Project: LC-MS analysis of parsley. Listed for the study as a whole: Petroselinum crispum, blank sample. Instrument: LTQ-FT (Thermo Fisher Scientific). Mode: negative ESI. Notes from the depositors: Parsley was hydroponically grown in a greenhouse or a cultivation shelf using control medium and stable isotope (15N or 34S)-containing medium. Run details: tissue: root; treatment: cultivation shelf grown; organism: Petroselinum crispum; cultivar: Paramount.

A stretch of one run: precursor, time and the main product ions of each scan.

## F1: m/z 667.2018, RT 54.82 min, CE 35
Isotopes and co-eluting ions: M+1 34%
strong (>30%): 649.291 637.265 355.196 337.163 311.127
medium (5-30%): 639.413 623.454 517.267 341.174 327.070 325.235 323.166 322.070 310.181 308.199 307.167 296.076 292.267 218.979
weak (<5%): 652.127 306.257

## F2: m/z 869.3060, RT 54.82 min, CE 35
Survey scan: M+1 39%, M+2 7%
strong (>30%): 851.506 740.234 596.288 304.082 291.232
medium (5-30%): 850.851 833.221 825.349 673.365 592.307 564.391 479.121 467.097 389.148 323.150 272.209 254.014
weak (<5%): 722.445 578.246 546.320

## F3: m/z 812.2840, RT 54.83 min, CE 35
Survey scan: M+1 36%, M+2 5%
strong (>30%): 794.289 504.210
medium (5-30%): 776.368 740.299 538.297 486.259

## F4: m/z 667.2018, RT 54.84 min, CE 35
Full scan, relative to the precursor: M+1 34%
strong (>30%): 650.377 649.291 638.295 637.265 355.186 338.156 337.201 323.162 312.209 311.102
medium (5-30%): 640.439 639.350 624.397 518.338 517.271 356.257 342.257 341.208 327.191 326.218 325.146 324.180 322.170 308.159 307.168 306.163 297.197 296.151 295.088 293.222 292.234 219.135
weak (<5%): 653.260 486.301 328.271 290.682

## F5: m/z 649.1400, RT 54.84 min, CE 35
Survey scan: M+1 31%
strong (>30%): 605.263
medium (5-30%): 631.329 603.213 602.305 589.159 473.437
weak (<5%): 630.121

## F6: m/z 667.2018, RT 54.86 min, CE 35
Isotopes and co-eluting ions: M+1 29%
strong (>30%): 649.349 637.273 355.235 337.215 311.210
medium (5-30%): 639.253 623.345 517.225 341.080 327.285 325.257 323.128 322.178 310.142 307.193 296.237 292.190 219.039
weak (<5%): 308.317 297.105

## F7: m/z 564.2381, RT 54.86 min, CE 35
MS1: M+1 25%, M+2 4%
strong (>30%): 520.274
medium (5-30%): 270.090 269.062
weak (<5%): 486.437

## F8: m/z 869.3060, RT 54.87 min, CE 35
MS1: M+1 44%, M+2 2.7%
strong (>30%): 851.324 740.253 596.316 304.095 291.235
medium (5-30%): 850.712 825.281 673.195 592.200 564.291 479.180 389.228 323.278 306.184 272.151 254.150
weak (<5%): 794.383 722.234 578.238 562.249 546.224

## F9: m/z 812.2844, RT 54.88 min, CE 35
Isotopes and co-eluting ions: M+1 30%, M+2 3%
strong (>30%): 794.266 504.295
medium (5-30%): 776.373 740.262 538.224 486.261
weak (<5%): 520.242

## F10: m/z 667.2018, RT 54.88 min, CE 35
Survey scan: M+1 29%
strong (>30%): 650.381 649.286 638.324 637.247 355.157 338.204 337.169 325.195 323.134 312.227 311.142
medium (5-30%): 640.383 639.378 624.172 518.321 517.289 356.245 341.017 327.211 326.198 324.164 322.219 310.355 308.219 307.176 306.263 297.169 292.239 290.999 219.114
weak (<5%): 623.236 486.394 485.256 296.221 204.975 204.023

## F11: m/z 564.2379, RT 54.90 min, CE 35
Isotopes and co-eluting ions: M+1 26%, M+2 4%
strong (>30%): 520.322
weak (<5%): 486.385

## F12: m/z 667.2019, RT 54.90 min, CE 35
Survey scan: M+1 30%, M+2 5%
strong (>30%): 649.187 637.264 355.227 337.208 325.142 311.124
medium (5-30%): 517.316 341.084 327.229 323.173 322.216 308.209 307.144 296.121 292.158 219.097
weak (<5%): 639.236 310.260 306.119 295.104

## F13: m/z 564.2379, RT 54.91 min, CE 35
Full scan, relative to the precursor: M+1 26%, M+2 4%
strong (>30%): 521.298
medium (5-30%): 535.352 520.407 491.330 487.301 369.187
weak (<5%): 503.272 385.309 315.285 271.138

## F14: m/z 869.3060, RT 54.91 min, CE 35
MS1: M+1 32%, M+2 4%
strong (>30%): 851.441 740.224 596.293 564.345 304.131 291.286
medium (5-30%): 850.719 825.387 722.254 673.182 562.243 323.193 272.194 254.044
weak (<5%): 839.260 824.415 707.625 578.208 479.254 389.106 306.206

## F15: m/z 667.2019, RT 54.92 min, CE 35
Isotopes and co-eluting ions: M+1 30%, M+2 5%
strong (>30%): 650.281 638.288 637.434 355.183 338.251 337.164 323.141 312.117 311.086
medium (5-30%): 649.281 640.455 639.352 518.333 517.291 356.211 342.241 341.239 328.289 327.177 326.162 325.163 324.192 322.172 310.141 308.138 307.166 297.222 293.061 292.169 218.988
weak (<5%): 625.225 624.344 306.187 296.201 295.226 220.082

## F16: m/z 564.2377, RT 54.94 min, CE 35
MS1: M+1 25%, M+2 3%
strong (>30%): 521.265 520.292
medium (5-30%): 535.273
weak (<5%): 503.339 487.276 486.358 369.254

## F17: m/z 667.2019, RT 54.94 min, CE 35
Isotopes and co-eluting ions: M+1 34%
strong (>30%): 649.271 637.307 355.254 337.118 311.073
medium (5-30%): 623.456 517.319 341.151 327.258 325.177 323.193 322.117 310.159 308.191 307.202 296.173 292.143 219.099
weak (<5%): 639.180 306.253

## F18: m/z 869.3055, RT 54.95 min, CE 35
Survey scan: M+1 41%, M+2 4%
strong (>30%): 851.261 740.251 596.265 564.374 304.091 291.131
medium (5-30%): 833.454 825.481 673.174 592.047 479.263 323.361 272.227 254.119
weak (<5%): 821.073 578.267 562.303 467.117 306.106

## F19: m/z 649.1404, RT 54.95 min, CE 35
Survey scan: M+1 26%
strong (>30%): 605.275 603.345
medium (5-30%): 631.253 602.184 589.279
weak (<5%): 634.163 586.164 520.427 502.364

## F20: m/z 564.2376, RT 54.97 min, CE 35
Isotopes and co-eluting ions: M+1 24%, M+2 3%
strong (>30%): 520.298
medium (5-30%): 486.352
weak (<5%): 502.343

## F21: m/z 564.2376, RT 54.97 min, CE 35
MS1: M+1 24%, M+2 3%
strong (>30%): 521.292 520.431
medium (5-30%): 487.312
weak (<5%): 535.334 503.296

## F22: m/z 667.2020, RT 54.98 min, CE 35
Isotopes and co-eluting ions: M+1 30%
strong (>30%): 649.242 637.321 355.178 337.135 311.175
medium (5-30%): 639.374 517.314 341.240 325.240 323.225 322.128 307.145 296.216 292.303 219.136
weak (<5%): 623.386 327.254 308.187 306.153 295.204

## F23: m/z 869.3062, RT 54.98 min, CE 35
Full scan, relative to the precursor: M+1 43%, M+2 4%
strong (>30%): 851.258 740.301 596.275 291.175
medium (5-30%): 825.342 673.351 564.320 562.354 323.315 304.156 272.197 254.212
weak (<5%): 839.242 722.338 592.168 578.284 479.244 305.971

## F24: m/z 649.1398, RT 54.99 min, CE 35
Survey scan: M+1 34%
strong (>30%): 605.235 603.240
medium (5-30%): 631.410 630.479 602.262 586.421
weak (<5%): 587.672 480.745 417.243

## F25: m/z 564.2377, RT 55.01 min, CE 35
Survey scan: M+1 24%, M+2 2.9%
strong (>30%): 521.383
medium (5-30%): 520.448 487.330
weak (<5%): 503.288

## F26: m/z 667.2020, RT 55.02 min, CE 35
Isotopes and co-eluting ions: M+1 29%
strong (>30%): 649.353 637.328 355.137 337.118 325.270 311.127
medium (5-30%): 648.668 639.483 623.453 517.335 341.187 323.203 322.096 310.187 308.178 307.122 292.193 219.145
weak (<5%): 652.236 621.211 499.297 485.320 457.270 375.140 327.184 306.204 296.186 295.097

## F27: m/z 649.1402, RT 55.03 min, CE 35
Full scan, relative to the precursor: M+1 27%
strong (>30%): 605.237 603.415
medium (5-30%): 631.271 602.309 586.047 473.406
weak (<5%): 613.330 575.189

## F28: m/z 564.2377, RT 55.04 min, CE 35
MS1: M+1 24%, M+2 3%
strong (>30%): 520.293
medium (5-30%): 486.351
weak (<5%): 502.393

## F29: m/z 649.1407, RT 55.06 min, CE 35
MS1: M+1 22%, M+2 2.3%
strong (>30%): 605.310
medium (5-30%): 604.364 603.301 602.203 313.154
weak (<5%): 631.110 586.739 557.286 473.289

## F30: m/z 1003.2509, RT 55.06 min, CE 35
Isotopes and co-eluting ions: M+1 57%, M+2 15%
strong (>30%): 985.156 970.273 959.402 958.634 873.418 794.186
medium (5-30%): 982.747 972.421 956.495 952.138 934.562 922.362 917.455 885.546 882.263 868.756 855.083 844.566 840.633 827.082 826.156 817.477 796.242 795.314 750.383 730.157 695.527 669.339 618.394 607.356 586.833 538.278 536.286 421.487 418.410 357.022

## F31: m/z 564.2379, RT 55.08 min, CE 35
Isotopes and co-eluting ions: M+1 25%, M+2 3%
strong (>30%): 520.297
medium (5-30%): 486.374
weak (<5%): 502.229 270.097 269.072

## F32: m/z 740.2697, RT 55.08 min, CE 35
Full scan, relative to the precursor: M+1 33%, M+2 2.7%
strong (>30%): 564.238
medium (5-30%): 722.240 704.190 692.418 306.137 272.092
weak (<5%): 696.331 640.369 622.449 254.171

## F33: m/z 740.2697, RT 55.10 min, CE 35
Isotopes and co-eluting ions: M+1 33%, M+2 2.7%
strong (>30%): 565.390 564.384
medium (5-30%): 723.260 722.314 705.273 693.343 307.167 306.104 272.093
weak (<5%): 704.439 697.390 273.204 254.176

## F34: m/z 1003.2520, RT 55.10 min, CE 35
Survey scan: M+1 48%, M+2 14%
strong (>30%): 984.826 959.220 958.349 952.399 929.721 921.450 882.245 873.693 872.885 799.899 794.390 731.402 720.293 665.489 662.594 612.631 504.365
medium (5-30%): 983.854 973.802 970.620 969.621 950.292 942.605 938.970 913.848 897.793 855.395 841.449 840.380 821.315 817.497 786.470 772.560 642.892 482.172 378.261

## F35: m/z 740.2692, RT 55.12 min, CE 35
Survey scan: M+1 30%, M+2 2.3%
strong (>30%): 564.188
medium (5-30%): 722.335 704.368 692.382 306.180 272.139
weak (<5%): 721.694 640.423 254.157

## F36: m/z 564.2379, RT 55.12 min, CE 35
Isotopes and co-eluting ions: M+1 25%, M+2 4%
strong (>30%): 520.304
medium (5-30%): 270.093 269.108
weak (<5%): 502.314 486.326 395.289

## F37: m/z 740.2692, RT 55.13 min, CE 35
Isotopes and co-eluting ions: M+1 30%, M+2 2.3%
strong (>30%): 565.339
medium (5-30%): 723.211 705.256 693.493 564.241 306.180 272.238
weak (<5%): 641.447 307.214 273.249 254.102

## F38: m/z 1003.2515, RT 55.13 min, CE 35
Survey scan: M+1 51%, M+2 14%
strong (>30%): 984.341 971.669 970.207 967.973 958.509 952.474 882.363 877.369 873.385
medium (5-30%): 985.404 973.406 959.509 953.349 942.968 940.434 922.284 920.976 913.783 897.151 883.682 855.645 827.165 826.226 812.631 810.153 807.024 796.385 794.353 790.317 720.719 636.462 635.314 628.286 622.460 619.329 548.201

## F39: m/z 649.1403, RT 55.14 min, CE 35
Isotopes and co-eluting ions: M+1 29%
strong (>30%): 605.195
weak (<5%): 603.479 602.389 303.302

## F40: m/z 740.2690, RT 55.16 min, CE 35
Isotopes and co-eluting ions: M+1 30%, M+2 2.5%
strong (>30%): 564.283
medium (5-30%): 722.187 704.349 692.435 306.150 272.166
weak (<5%): 640.377 254.149
